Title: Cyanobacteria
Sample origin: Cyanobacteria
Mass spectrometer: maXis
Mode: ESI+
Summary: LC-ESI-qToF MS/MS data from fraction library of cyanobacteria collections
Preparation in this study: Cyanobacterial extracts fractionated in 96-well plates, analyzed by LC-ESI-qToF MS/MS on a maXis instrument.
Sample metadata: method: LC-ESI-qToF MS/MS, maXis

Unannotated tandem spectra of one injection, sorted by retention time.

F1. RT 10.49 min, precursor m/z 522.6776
# Mass;RA
270.3096;100
320.8637;68
184.8868;61
479.3080;42
388.8454;42
240.8507;40
218.9279;35
100.9582;34
357.2921;31
408.1850;30
520.5852;30
357.1718;28
389.8628;28
453.1650;28

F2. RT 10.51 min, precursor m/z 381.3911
# Mass;RA
314.9641;100
252.8716;97
184.8888;92
158.9577;84
176.0556;84
306.7427;82
107.9709;81
311.8881;81
322.7791;77
137.1390;76
285.8214;76
311.0978;73
290.8433;71
336.8456;71

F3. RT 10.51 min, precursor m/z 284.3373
# Mass;RA
109.1093;100
282.7978;77
187.2235;75
229.0303;75
266.2849;73
256.2802;72
171.8949;70
268.3186;70
261.8960;56

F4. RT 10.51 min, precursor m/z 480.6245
# Mass;RA
364.7717;100
367.7312;90
254.2769;85
257.3104;83
271.3197;83
226.9444;77
267.1202;77
346.1949;77
422.1585;77
248.0915;75
318.9965;73
444.8145;73
173.1470;71
468.2737;69

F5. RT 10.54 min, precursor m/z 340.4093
# Mass;RA
119.8427;100
338.3396;100
322.3033;64
315.1509;60
146.9817;57
207.1318;57
296.3195;56
124.0802;54
190.8984;53
301.2077;53
313.7992;53
303.2942;51

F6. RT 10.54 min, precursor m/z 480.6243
# Mass;RA
240.2698;100
441.3369;96
242.2854;94
446.3306;90
280.2862;88
459.3578;85
477.3089;85
106.9125;83
245.2186;79
278.9084;79
392.9644;79
176.0184;77
238.1489;77
445.4690;77

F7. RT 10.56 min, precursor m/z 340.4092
# Mass;RA
338.3440;100
303.3044;34
149.1470;31
64.8919;24
153.1647;24
133.9876;24
135.1095;24
266.9804;23
171.0766;22
153.1253;21
94.0629;20
203.9763;20
125.1335;19
139.1437;19

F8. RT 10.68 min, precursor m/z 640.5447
# Mass;RA
226.9504;100
369.2680;56
255.2242;46
301.2332;39
447.9021;36
283.2678;36
638.4418;34
352.8936;33
637.9876;33
158.9780;33
311.2952;33
598.9359;33
638.4969;33
220.9382;32

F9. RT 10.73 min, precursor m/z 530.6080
# Mass;RA
226.9470;100
90.9769;43
527.4117;41
158.9616;39
528.5460;37
528.4312;33
398.3605;26
420.8915;26
266.3009;22
440.3634;22
488.3294;22
249.1457;21
331.8669;21
500.3876;21

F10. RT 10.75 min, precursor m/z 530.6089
# Mass;RA
226.9496;100
527.4285;89
528.4380;83
528.5413;59
460.9933;44
256.2068;41
419.3919;41
430.9197;41
337.9348;40
377.2143;38
270.3173;36
294.9440;36
262.1783;35
158.9646;34

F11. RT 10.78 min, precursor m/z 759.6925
# Mass;RA
647.4521;100
226.9472;52
648.4514;50
158.9596;46
536.3216;24
739.9796;22
391.2827;21
537.3168;21
755.3858;21
422.8792;20
329.1649;20
535.6619;20
284.8099;19
468.5372;19

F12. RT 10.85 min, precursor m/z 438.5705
# Mass;RA
371.1615;100
253.8710;55
254.8836;53
242.2777;52
301.1779;52
286.8925;48
215.1104;47
412.9919;46
186.8969;45
436.4552;45
260.8972;44
372.1611;44
435.2876;44
320.8627;43

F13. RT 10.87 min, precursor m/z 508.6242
# Mass;RA
256.2605;100
284.2994;55
306.8978;33
285.3022;29
132.9646;26
318.7874;26
158.9664;24
240.2582;23
260.2532;22
298.3052;22
270.9728;21
506.5398;21
372.1648;21
173.1736;20

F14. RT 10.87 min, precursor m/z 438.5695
# Mass;RA
371.1672;100
158.9679;51
402.2480;48
436.3477;42
436.5099;42
436.4059;39
142.1533;36
321.8744;34
322.0793;33
214.2505;32
390.9602;32
302.7894;31
364.8599;31
372.1763;30

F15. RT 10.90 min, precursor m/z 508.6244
# Mass;RA
256.2605;100
506.5634;59
256.2957;46
284.2946;46
257.2613;42
318.7833;39
180.0845;33
486.3308;32
285.2913;32
475.8107;31
506.5268;29
466.3035;29
467.3613;29
177.1241;28

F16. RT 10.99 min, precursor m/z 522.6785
# Mass;RA
520.5848;100
270.3117;67
320.8651;56
489.8098;42
520.8144;37
271.3160;36
158.9604;35
357.1535;32
465.5327;32
331.2882;29
388.8555;29
490.2989;29
168.1506;29
520.3979;29

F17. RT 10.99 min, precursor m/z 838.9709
# Mass;RA
226.9498;100
158.9633;26
702.8690;25
430.9079;25
566.8918;23
770.8400;17
634.8871;15
667.8270;14
362.9247;13
498.9022;12
758.8037;11
673.8633;10
364.9437;10
540.9056;9

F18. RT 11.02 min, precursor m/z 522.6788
# Mass;RA
388.8493;100
184.8871;91
520.5807;83
320.8656;72
270.3130;69
456.8371;51
252.8746;50
385.1794;49
226.9532;45
455.3310;44
420.4091;40
216.9292;39
268.3049;39
519.8318;39

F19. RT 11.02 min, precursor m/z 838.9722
# Mass;RA
226.9480;100
566.8907;45
362.9211;23
702.8628;22
430.9189;19
158.9620;17
836.6465;15
634.8854;15
201.8495;13
498.9010;12
401.8073;10
706.9284;10
526.8020;10
242.9268;10

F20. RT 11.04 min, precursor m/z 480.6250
# Mass;RA
478.2511;100
443.3276;88
216.9286;66
243.9385;57
478.7736;57
316.0372;55
441.3686;54
442.3308;53
141.9507;49
254.2820;48
425.8118;48
244.9217;47
256.2578;46
466.5159;46

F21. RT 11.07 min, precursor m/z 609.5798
# Mass;RA
282.3158;100
336.9236;92
226.9519;74
508.5465;74
388.8722;48
416.3105;40
606.6721;39
108.9305;37
577.8521;37
279.2377;36
606.8662;35
208.8598;34
231.0919;34
200.9513;34

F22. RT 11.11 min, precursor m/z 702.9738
# Mass;RA
226.9496;100
430.9117;54
158.9618;40
362.9267;39
498.8969;13
430.9787;13
699.4854;12
162.9948;11
210.2512;11
345.1507;10
384.8749;10
184.8830;9
401.1335;9
198.9504;9

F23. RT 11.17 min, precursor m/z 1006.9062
# Mass;RA
226.9476;100
158.9625;27
362.9251;27
480.5444;20
702.8706;17
270.9886;14
894.8198;12
147.1918;12
511.6653;11
781.4902;11
457.8495;10
838.8419;10
943.6867;10
226.7678;10

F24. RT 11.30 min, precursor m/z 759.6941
# Mass;RA
647.4462;100
535.3223;65
648.4503;60
226.9486;44
649.4493;44
423.1950;29
757.5400;27
430.9067;27
405.1919;20
757.0839;18
362.9191;18
442.8766;17
332.9516;17
489.0768;17

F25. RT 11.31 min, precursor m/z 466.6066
# Mass;RA
227.9559;100
458.7734;65
242.2803;57
325.2505;57
158.9597;48
205.2513;47
464.5091;47
159.9600;46
218.9155;45
226.9468;45
267.1425;44
340.2470;43
396.4359;42
228.9456;40

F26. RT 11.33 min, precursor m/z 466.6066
# Mass;RA
158.9591;100
226.9482;99
464.5114;73
242.2820;68
316.8204;63
270.3070;58
464.4603;57
263.7312;56
278.9979;54
294.9333;53
84.8861;52
391.1552;51
352.8050;47
409.6929;44

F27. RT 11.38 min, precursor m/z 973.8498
# Mass;RA
226.9494;100
362.9268;31
838.8451;28
352.1080;26
702.8699;24
430.9138;23
770.8621;22
294.9422;17
914.6764;16
351.1097;16
634.8787;16
219.9891;15
566.8901;15
442.1909;14

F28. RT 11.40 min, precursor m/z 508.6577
# Mass;RA
226.9511;100
256.2593;99
284.2911;99
439.1555;74
400.9783;72
505.2428;67
483.5119;64
252.8820;62
442.3282;57
463.7875;54
441.1444;53
198.1513;52
452.5201;52
462.5454;52

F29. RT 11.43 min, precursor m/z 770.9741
# Mass;RA
226.9491;100
430.9116;38
498.8963;36
362.9198;31
634.8708;30
566.8886;24
158.9591;23
702.8454;21
499.9121;15
768.4608;14
473.0746;13
176.0150;11
294.9376;10
429.9202;10

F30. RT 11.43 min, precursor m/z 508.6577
# Mass;RA
371.1567;100
256.2585;96
256.2990;95
284.2856;88
270.3291;82
242.9695;81
284.3279;78
493.2432;78
285.3028;73
469.7971;70
322.1269;67
505.3347;66
403.4954;64
126.9650;62

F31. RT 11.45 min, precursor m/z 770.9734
# Mass;RA
226.9498;100
158.9608;40
430.9082;35
498.8948;32
634.8687;20
566.8885;16
567.8838;12
767.7295;11
366.9064;9
702.8593;8
135.1115;8
614.4528;8
200.9513;8
441.2946;8

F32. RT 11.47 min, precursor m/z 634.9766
# Mass;RA
430.9140;100
226.9512;86
362.9282;76
158.9620;36
498.8975;32
633.4173;22
363.9299;16
431.9167;10
566.8824;9
430.9744;9
346.2811;9
632.4336;8
231.2894;8
362.9764;8

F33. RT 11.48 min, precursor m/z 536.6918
# Mass;RA
207.0976;100
533.4171;57
226.9484;53
242.2864;50
494.5336;47
534.3773;47
256.2539;46
263.1479;46
371.1521;42
534.3414;41
336.9416;40
270.2757;38
379.0772;38
447.2747;38

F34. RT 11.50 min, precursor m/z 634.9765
# Mass;RA
362.9269;100
226.9496;81
430.9111;49
498.9030;37
158.9635;28
235.1310;16
633.4189;16
431.9165;13
566.8896;11
363.9292;10
294.9374;10
632.4364;7
499.8997;7
327.1245;7

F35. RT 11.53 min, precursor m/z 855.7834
# Mass;RA
226.9514;100
320.8723;39
742.5268;35
228.9603;26
853.5349;26
463.3396;25
852.5579;22
496.3817;21
654.1144;21
719.6318;20
422.4010;20
152.0489;19
158.9617;19
648.8264;19

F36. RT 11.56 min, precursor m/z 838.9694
# Mass;RA
226.9498;100
430.9123;49
362.9237;46
702.8577;42
566.8890;42
634.8727;22
498.8953;19
770.8610;17
294.9392;13
227.9457;13
163.0738;12
513.0934;11
376.9089;11
270.9818;10

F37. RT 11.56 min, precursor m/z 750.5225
# Mass;RA
709.3781;100
711.3785;73
710.3809;42
712.3839;21
226.9517;11
693.3469;10
694.3432;6
158.9648;5
713.3864;5
746.8463;4
495.3310;4
697.3734;4
523.2730;4
147.9993;4

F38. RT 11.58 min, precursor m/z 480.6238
# Mass;RA
270.3029;100
254.2850;86
478.5469;77
352.3936;64
222.9288;59
442.2858;59
372.1620;57
196.0995;56
256.2763;56
399.1933;56
477.4156;56
414.2563;55
472.0169;55
250.8785;54

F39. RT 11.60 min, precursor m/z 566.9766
# Mass;RA
362.9234;100
226.9494;99
430.9123;77
158.9607;39
294.9367;31
564.6082;14
563.4814;11
292.9556;11
431.9210;11
227.9492;10
430.8611;9
510.5480;8
430.9876;8
397.0508;8

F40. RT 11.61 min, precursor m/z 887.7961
# Mass;RA
226.9511;100
362.9226;77
775.5238;72
430.9154;62
210.9967;41
591.2555;41
776.5372;41
609.2751;39
531.2524;35
700.0093;35
242.9229;34
533.2727;34
385.1762;32
549.2372;32

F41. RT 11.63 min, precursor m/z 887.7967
# Mass;RA
775.5403;100
226.9472;66
609.2654;51
531.2405;44
776.5257;42
362.9298;41
447.9022;41
591.2441;40
430.9091;38
702.8633;35
609.3311;34
884.2095;34
148.1283;33
662.4993;31

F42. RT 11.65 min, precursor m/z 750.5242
# Mass;RA
709.3828;100
711.3819;50
710.3856;35
712.3870;18
713.3893;4
693.3509;4
694.3524;1
653.3210;1

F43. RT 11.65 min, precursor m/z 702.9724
# Mass;RA
430.9138;100
226.9498;89
158.9614;39
498.9008;33
345.1603;30
362.9242;21
698.9806;19
566.8941;19
431.9139;17
699.4968;17
567.8919;14
227.9683;11
161.1360;11
430.9853;10

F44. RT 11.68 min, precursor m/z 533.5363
# Mass;RA
226.9503;100
530.5200;64
531.5282;51
531.3803;34
158.0885;34
283.8841;31
361.3295;29
471.7893;29
411.8208;28
464.0597;28
489.8189;28
116.1079;27
318.8055;26
531.8345;24

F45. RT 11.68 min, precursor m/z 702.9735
# Mass;RA
226.9497;100
430.9133;82
362.9251;38
289.0966;35
401.2250;30
158.9617;27
498.9012;22
566.8951;20
345.1602;19
346.1653;17
147.1180;16
699.4901;13
361.1381;13
431.9243;13

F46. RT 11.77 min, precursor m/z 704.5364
# Mass;RA
430.9101;100
226.9487;67
289.0939;56
158.9616;54
345.1603;54
362.9243;42
498.9004;25
401.2222;23
305.0687;20
566.8850;16
402.2298;13
432.9109;13
361.1355;12
161.1530;11

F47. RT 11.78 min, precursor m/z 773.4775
# Mass;RA
226.9490;100
498.9005;48
473.0736;47
566.8909;42
417.0095;42
158.9616;34
430.9087;32
362.9257;32
634.8795;25
418.0158;22
499.9049;15
360.9445;14
529.1488;12
567.8998;11

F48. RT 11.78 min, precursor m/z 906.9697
# Mass;RA
226.9512;100
362.9231;45
770.8507;29
566.8836;25
158.9592;23
702.8627;22
634.8744;15
294.9330;14
772.8400;12
771.8549;11
430.9060;11
838.8367;10
158.9774;10
498.8953;9

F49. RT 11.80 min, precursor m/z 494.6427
# Mass;RA
226.9477;100
158.9619;25
242.2806;23
362.9239;20
270.3127;18
326.8717;10
271.3216;10
368.2235;9
268.2924;9
210.1188;8
492.5136;8
244.2537;8
270.2759;8
375.4345;7

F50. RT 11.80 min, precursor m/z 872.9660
# Mass;RA
226.9484;100
430.9055;45
634.8684;45
362.9214;27
158.9617;18
832.2843;16
498.8975;14
294.9365;14
593.2719;13
566.8872;12
331.2256;12
641.1414;12
605.4149;12
320.7583;11

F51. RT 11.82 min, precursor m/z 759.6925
# Mass;RA
647.4420;100
226.9518;87
535.3261;84
430.9130;57
158.9645;56
317.3213;53
522.5987;46
528.7929;45
757.0214;43
648.4582;42
320.8730;42
488.8613;38
649.4543;38
634.3222;36

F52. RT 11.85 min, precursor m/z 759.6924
# Mass;RA
647.4498;100
226.9507;66
648.4498;40
535.3306;36
216.9188;30
498.9085;25
405.1840;24
646.5426;23
756.9035;22
263.1707;19
218.9343;19
690.6133;19
148.9361;17
362.9371;17

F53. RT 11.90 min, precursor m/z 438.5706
# Mass;RA
226.9445;100
371.1679;97
214.2527;74
214.1449;67
434.2887;67
257.0835;66
223.1260;60
381.3576;59
286.3092;54
369.1481;53
259.1486;49

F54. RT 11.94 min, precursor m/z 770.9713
# Mass;RA
226.9497;100
430.9125;46
498.9038;44
566.8870;42
158.9641;33
417.0131;28
362.9296;27
634.8805;19
227.9573;18
473.0717;16
294.9385;15
263.1601;12
418.0141;11
205.1291;11

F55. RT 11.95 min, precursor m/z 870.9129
# Mass;RA
226.9511;100
430.9037;31
566.8887;20
362.9281;20
498.9205;16
158.9633;16
594.2933;14
869.0922;10
331.1642;10
634.8657;10
342.8738;9
181.0847;9
291.1590;9
371.1434;9

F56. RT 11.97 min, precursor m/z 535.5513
# Mass;RA
492.5607;100
532.5410;100
320.7975;91
227.9471;64
148.9889;63
261.0687;61
347.3918;61
530.8534;61
532.3631;61
533.3141;60
226.1119;59
532.8572;59
235.7686;57
336.7979;56

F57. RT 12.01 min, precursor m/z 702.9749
# Mass;RA
226.9516;100
430.9154;82
158.9638;51
566.8942;27
362.9307;16
701.4263;16
498.9047;15
699.6726;12
551.3246;12
431.9297;11
439.2042;11
495.2670;9
634.8984;9
223.1932;8

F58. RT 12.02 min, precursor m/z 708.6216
# Mass;RA
663.4575;100
495.2678;99
551.3345;60
552.3316;39
496.2695;37
664.4632;37
608.4012;32
705.4243;29
439.2059;28
158.9639;27
226.9536;25
440.2098;17
411.4914;13
497.2664;13

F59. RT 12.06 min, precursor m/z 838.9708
# Mass;RA
226.9487;100
702.8627;29
158.9644;28
566.8826;27
175.1232;16
498.9018;16
362.9247;13
431.9211;12
294.9303;12
770.8508;12
430.9070;11
634.8723;10
703.8728;9
702.9651;9

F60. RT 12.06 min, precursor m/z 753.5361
# Mass;RA
711.3762;100
685.4325;98
709.3768;95
710.3836;76
686.4356;53
712.3817;40
687.4369;18
713.3793;17
695.3557;10
751.4120;9
693.3448;8
694.3463;8
498.8564;8
542.4476;8
